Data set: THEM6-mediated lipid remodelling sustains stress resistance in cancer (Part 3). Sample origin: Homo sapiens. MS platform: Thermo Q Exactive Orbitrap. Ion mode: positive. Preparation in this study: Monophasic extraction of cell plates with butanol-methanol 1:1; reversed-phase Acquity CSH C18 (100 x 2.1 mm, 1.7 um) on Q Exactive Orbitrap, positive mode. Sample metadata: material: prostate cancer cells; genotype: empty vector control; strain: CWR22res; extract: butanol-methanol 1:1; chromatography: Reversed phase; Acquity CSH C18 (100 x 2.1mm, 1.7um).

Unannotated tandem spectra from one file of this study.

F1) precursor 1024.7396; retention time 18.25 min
m/z	240.9242	307.7247	338.9005	436.8737	488.8462	825.1301
Height	556	133	1000	370	158	146

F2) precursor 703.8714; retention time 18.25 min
m/z	98.9836	116.0104	117.0191	181.7961	192.0336	196.9607	213.9866	294.9364	360.0883	369.7264	591.0753	619.9332
Height	97	1000	39	38	40	548	60	65	49	47	39	42

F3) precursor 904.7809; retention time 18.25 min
m/z	62.8911	120.9658	218.9422	308.6731	422.8914	471.7692
Height	96	398	1000	100	126	128

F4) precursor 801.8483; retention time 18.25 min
m/z	116.0103	196.9604	213.9873	223.0658	273.0198	294.9367	528.3297
Height	1000	716	95	81	79	254	92

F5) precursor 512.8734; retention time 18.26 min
m/z	120.9657	218.9422
Height	1000	457

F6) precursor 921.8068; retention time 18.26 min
m/z	120.9654	135.0071	215.2326	218.9419	231.9286	245.0136	316.9206	343.9819	351.2080	414.8942	490.9770	627.9739	784.4830
Height	318	59	67	1000	56	59	139	69	79	138	69	66	77

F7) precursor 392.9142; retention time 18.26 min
m/z	71.0855	98.9838	196.9606	276.1606	340.3690
Height	23	1000	688	25	25

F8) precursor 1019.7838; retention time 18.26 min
m/z	120.9656	173.1009	218.9420	286.0429	414.8951	509.2882	520.1908	934.8511
Height	279	94	1000	111	299	116	114	123

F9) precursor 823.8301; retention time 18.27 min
m/z	119.9098	120.9656	139.1129	218.9421	316.9184	414.8937	464.4320	536.8407	729.1193
Height	40	394	42	1000	87	59	46	44	54

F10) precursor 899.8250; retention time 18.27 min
m/z	116.0104	196.9607	213.9863	262.0652	294.9356	394.0200
Height	1000	561	129	109	218	137

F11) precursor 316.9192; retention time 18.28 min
m/z	56.6500	59.2005	72.4047	88.7389	91.2938	120.9657	132.5589	178.2341	195.0807	236.2860
Height	28	22	22	23	56	1000	25	24	24	28

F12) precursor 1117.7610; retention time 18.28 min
m/z	106.9256	120.9658	218.9415	318.2042	364.3499	414.8948	735.7807	779.0748	889.9927
Height	152	257	1000	160	183	504	182	179	205

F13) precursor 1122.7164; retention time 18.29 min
m/z	240.9246	338.9013	436.8790	483.4273	627.7190	631.3404
Height	866	1000	802	248	243	264

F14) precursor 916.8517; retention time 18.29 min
m/z	116.0105	159.8727	196.9601	213.9867	294.9373	309.0799	311.9624	381.2659	392.9120	617.1886	687.5356	709.8694
Height	1000	98	536	315	355	103	139	100	145	130	115	122

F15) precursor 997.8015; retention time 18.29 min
m/z	116.0106	196.9610	294.9374	354.7773	380.8269	679.8217	763.0671	763.1971
Height	1000	681	329	186	234	255	260	233

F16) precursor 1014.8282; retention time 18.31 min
m/z	108.8608	116.0104	196.9605	213.9869	250.0056	253.8356	294.9371	311.9635	392.9143	529.4921	884.8724
Height	123	1000	433	291	144	131	351	214	285	145	148

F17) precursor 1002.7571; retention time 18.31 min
m/z	73.8856	90.8784	120.9659	218.9422	299.0875	414.8930	466.0065	894.0062	953.5276	993.5684
Height	121	124	493	1000	170	194	175	183	154	157

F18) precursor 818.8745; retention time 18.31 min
m/z	98.9835	102.1140	116.0103	169.0704	187.0674	196.9601	213.9872	254.1465	294.9365	392.9115	422.7386
Height	83	56	1000	58	64	471	210	63	194	160	71

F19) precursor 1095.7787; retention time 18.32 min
m/z	96.1292	116.0102	196.9611	210.1553	213.9898	294.9347	362.7549	409.1198	485.5941	549.6871	581.2858
Height	514	909	1000	733	646	640	602	606	785	577	668

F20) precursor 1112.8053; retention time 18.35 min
m/z	116.0102	196.9590	294.9377	311.9632	322.8759	387.9275	392.9132	395.6604	548.7036	689.7713	1050.4207
Height	722	602	1000	615	646	712	708	676	724	626	678

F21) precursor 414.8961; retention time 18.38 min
m/z	120.9658	218.9424
Height	1000	146

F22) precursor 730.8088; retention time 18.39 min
m/z	59.9024	93.0350	142.9473	183.1447	200.0093	240.9238	301.0010	338.9004	387.7343	543.4327	722.7278
Height	52	56	278	60	60	1000	86	415	68	75	66

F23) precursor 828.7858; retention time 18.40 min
m/z	75.9255	142.9473	148.0797	240.9238	338.9004	755.0844
Height	121	162	180	1000	760	157

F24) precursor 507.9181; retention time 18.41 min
m/z	98.9838	116.0103	196.9604
Height	109	1000	337

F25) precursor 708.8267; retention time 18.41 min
m/z	104.0689	120.9656	218.9424	230.9035	242.1698	316.1051	384.2066
Height	42	677	1000	46	47	45	51

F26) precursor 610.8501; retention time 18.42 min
m/z	55.0341	117.0650	120.9657	214.2370	218.9422	218.9635	348.2348
Height	27	37	1000	32	700	47	32

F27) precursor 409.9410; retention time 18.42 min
m/z	56.0541	98.9839	115.8374	116.0103	196.9604
Height	23	111	25	1000	142

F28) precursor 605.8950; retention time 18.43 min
m/z	66.0745	67.0994	76.9720	98.9838	116.0103	169.1564	196.9603	213.9879	278.2536	501.5214
Height	25	33	24	84	1000	31	422	37	29	29

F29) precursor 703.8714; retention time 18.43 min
m/z	98.9841	116.0103	196.9601	213.9878	246.8316	344.6770	442.1273	606.0149	646.2302
Height	104	1000	615	64	67	68	71	60	65

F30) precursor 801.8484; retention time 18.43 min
m/z	59.9147	116.0103	148.9640	196.9604	290.3582	294.9369	348.6662	625.1844	772.7991	787.9368
Height	96	1000	122	775	152	162	116	169	143	139

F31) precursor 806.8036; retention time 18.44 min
m/z	68.0716	120.9654	218.9422	642.4706	795.6677
Height	81	599	1000	121	130

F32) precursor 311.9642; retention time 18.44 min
m/z	52.0242	94.8585	98.9841	113.9119	116.0104	133.1787	225.2292	278.0986
Height	44	52	114	55	1000	59	63	60

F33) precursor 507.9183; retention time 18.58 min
m/z	98.9839	110.9302	116.0103	134.8692	196.9607	247.8777	249.9567
Height	113	24	1000	24	307	28	27

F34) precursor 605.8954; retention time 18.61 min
m/z	98.9840	116.0104	151.1554	152.9014	174.1840	181.9846	195.9316	196.9606	227.0867	259.2726	277.8172	402.1449	579.7509
Height	121	1000	49	57	51	47	56	457	55	52	54	59	65

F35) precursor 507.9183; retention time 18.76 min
m/z	98.9839	116.0103	132.1393	196.9604
Height	100	1000	40	239
